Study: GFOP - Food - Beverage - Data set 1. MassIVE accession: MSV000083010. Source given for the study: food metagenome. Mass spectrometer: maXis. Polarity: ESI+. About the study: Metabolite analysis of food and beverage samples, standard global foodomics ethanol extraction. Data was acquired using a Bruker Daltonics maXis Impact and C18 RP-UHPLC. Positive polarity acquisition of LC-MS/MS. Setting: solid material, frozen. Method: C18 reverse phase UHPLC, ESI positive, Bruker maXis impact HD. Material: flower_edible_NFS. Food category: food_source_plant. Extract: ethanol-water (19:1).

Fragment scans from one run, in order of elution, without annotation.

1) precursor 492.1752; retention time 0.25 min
102.0544 3
104.0530 25
105.0556 2
133.0314 45
134.0341 4
135.0290 2
147.1130 1
148.0606 1
150.0581 100
151.0609 6
152.0539 5

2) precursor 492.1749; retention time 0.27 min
102.0534 3
104.0527 20
105.0555 2
113.0347 2
133.0315 36
134.0332 2
136.0596 6
137.0597 2
150.0582 100
151.0600 11
152.0555 6
223.0436 1
268.1045 4
294.1594 1

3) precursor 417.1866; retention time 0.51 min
120.0836 5
134.0941 4
146.0981 9
147.1032 4
148.1123 100
149.1158 13
175.1235 13
176.1092 15
189.1403 4
191.1156 6
192.1018 9
242.0994 5
243.1511 4
272.1428 4
315.1328 8
317.1501 5
319.1687 6
333.1436 12
335.1589 4
345.1479 7
363.1519 9
381.1663 12

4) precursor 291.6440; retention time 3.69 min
112.1125 3
119.0477 11
123.0413 2
129.1379 4
147.0439 100
148.0482 10
149.0516 2
157.0656 1
170.9958 2
188.0042 1
202.0831 2
204.1023 48
205.1034 6
221.1272 1
275.1789 4

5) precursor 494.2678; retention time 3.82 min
128.1066 10
145.0284 23
147.0442 22
149.0598 6
177.0547 100
178.0610 5
181.0501 5
234.1126 57
305.1864 18
322.2126 47

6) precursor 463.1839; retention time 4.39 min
147.0432 13
177.0553 6
345.0269 9
363.0359 7
463.1839 100

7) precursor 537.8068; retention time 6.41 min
70.0669 5
86.0977 12
104.1063 23
120.0802 12
146.9828 17
245.1305 15
261.1205 5
335.2600 16
342.1808 12
343.1877 4
374.2068 6
392.1987 6
461.2544 9
481.2332 100
482.2346 19
489.2490 18
490.2536 4
500.3063 4

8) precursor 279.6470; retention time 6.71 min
86.0972 15
104.1076 43
105.1082 4
112.9910 15
118.9202 7
125.0000 27
130.0246 4
131.0022 20
136.9318 19
139.0303 8
148.0359 5
149.0117 15
151.9155 4
154.9403 29
162.9461 15
172.9495 21
180.9564 19
181.0257 4
184.0729 100
185.0754 4
190.9626 13
198.9678 24
210.9709 8
214.9649 4
216.9781 20
228.9786 10
240.0982 4
258.0434 5

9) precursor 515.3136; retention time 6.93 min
86.0973 3
104.1069 29
146.9815 19
164.9944 2
184.0722 9
198.9687 2
212.0553 1
240.0994 2
313.2729 22
314.2802 3
331.2129 1
415.2226 2
459.2489 100
460.2513 14
467.2003 2
478.2618 2
478.3289 5
479.3316 3
485.7773 4
486.2792 1
513.3136 2
515.3131 3

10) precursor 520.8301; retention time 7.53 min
86.0974 20
104.1067 20
120.0792 17
121.0857 4
124.9976 8
184.0732 100
195.1119 4
199.1798 11
212.1391 5
217.1321 9
227.1744 15
245.1275 13
258.1076 6
339.2848 4
341.3113 4
342.1805 14
392.1951 10
461.2539 14
481.3350 6
489.2499 16
490.2477 7
506.3609 5

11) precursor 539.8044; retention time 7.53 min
313.2722 3
363.6887 4
372.2123 3
412.7180 3
413.2266 5
419.7313 5
420.2293 3
420.7335 3
457.2614 4
469.2590 3
469.7655 4
476.2682 5
525.8052 11
526.3073 7
526.8130 3
527.3077 4
531.3078 3
539.8026 100

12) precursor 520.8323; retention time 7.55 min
86.0968 4
104.1052 22
125.0000 3
184.0726 100
185.0808 6
258.1132 5
317.1751 3
341.3046 7
481.3344 3
506.3608 6

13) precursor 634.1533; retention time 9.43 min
223.0652 9
224.0669 10
287.0076 11
300.0732 9
302.0645 15
355.0609 9
356.0724 11
357.0685 13
358.0690 16
361.0266 8
634.1484 100

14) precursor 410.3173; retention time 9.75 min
107.0872 5
109.1012 4
121.1004 10
135.1158 6
137.0596 5
149.1312 7
150.0689 7
151.0752 100
152.0762 6
161.1311 4
165.0895 10
166.0924 6
177.0888 6
179.1085 7
189.0896 12
191.1061 28
192.1073 6
203.1070 12
205.1223 11
206.1272 4
217.1250 9
273.1851 6
277.8948 4

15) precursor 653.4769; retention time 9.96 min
319.2314 4
653.4765 100

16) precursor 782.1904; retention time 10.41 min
184.0738 28
224.0621 5
285.0056 5
299.0590 8
301.0671 7
355.0733 8
356.0641 10
357.0690 22
358.0722 12
360.0265 7
361.0282 6
373.0973 8
653.4716 5
780.0116 5
782.1858 100

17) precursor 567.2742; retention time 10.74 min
172.0506 7
282.2797 8
283.2866 4
310.3127 11
327.3353 3
438.2836 4
438.3482 100
439.3499 28
440.3525 4
565.3268 4

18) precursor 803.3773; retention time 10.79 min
195.0885 1
301.2154 1
335.2567 2
357.2365 2
358.2489 2
635.3237 1
635.3693 1
635.4641 100
635.5798 1
636.4703 44
637.4718 11
638.4755 2
801.5474 1

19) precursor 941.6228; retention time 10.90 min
313.2816 2
339.2889 2
603.4875 3
659.3532 3
685.3816 4
941.6198 100

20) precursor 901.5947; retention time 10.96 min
87.0437 4
200.1227 3
326.0568 8
533.3235 3
575.5130 3
591.3660 3
601.5082 8
602.5233 5
625.2737 3
649.4211 5
707.4521 3
879.1039 3
899.6295 6
901.5980 100

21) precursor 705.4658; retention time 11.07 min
637.4784 100
638.4835 44
639.4882 10
663.4529 4
702.4342 5
703.5439 4

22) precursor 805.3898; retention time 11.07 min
521.3062 4
522.3187 2
523.3217 2
524.3357 1
637.4817 100
638.4838 46
639.4876 10
640.4897 2
803.5658 38

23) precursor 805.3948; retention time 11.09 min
521.3121 1
523.3520 1
637.4802 100
638.4847 34
639.4879 9
640.4891 1
803.5660 16

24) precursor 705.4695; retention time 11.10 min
637.3968 6
637.4818 100
638.4845 35
639.4872 16
671.3887 5

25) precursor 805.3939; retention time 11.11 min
301.2158 2
335.2592 2
337.2783 1
357.2375 1
359.2577 1
637.3497 1
637.4814 100
638.4835 43
639.4855 11
640.4840 2
802.5331 1
803.2026 1
803.5632 5

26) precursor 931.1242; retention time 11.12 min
200.1240 2
417.2529 3
475.2978 4
533.3272 6
591.3681 5
637.4825 15
649.4077 4
707.4553 5
765.4885 4
823.5287 3
881.5722 3
928.6534 3
929.1442 3
931.1187 100

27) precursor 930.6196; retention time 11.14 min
87.0439 4
164.0091 4
307.2596 3
475.2847 6
533.3317 7
591.3587 4
637.4792 3
649.4147 4
762.4997 6
763.5125 4
765.5057 8
766.5021 3
881.5861 4
907.6020 4
928.6674 4
930.6187 100

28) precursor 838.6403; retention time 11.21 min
298.2754 2
644.6038 2
662.6100 6
680.6222 3
835.5970 1
838.6368 100

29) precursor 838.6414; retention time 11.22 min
262.2520 2
280.2631 2
298.2735 2
662.6107 6
663.6031 2
680.6186 3
681.6204 2
835.6012 2
836.6019 1
838.6392 100

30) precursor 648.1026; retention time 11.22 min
409.2729 5
645.5057 4
648.1056 100
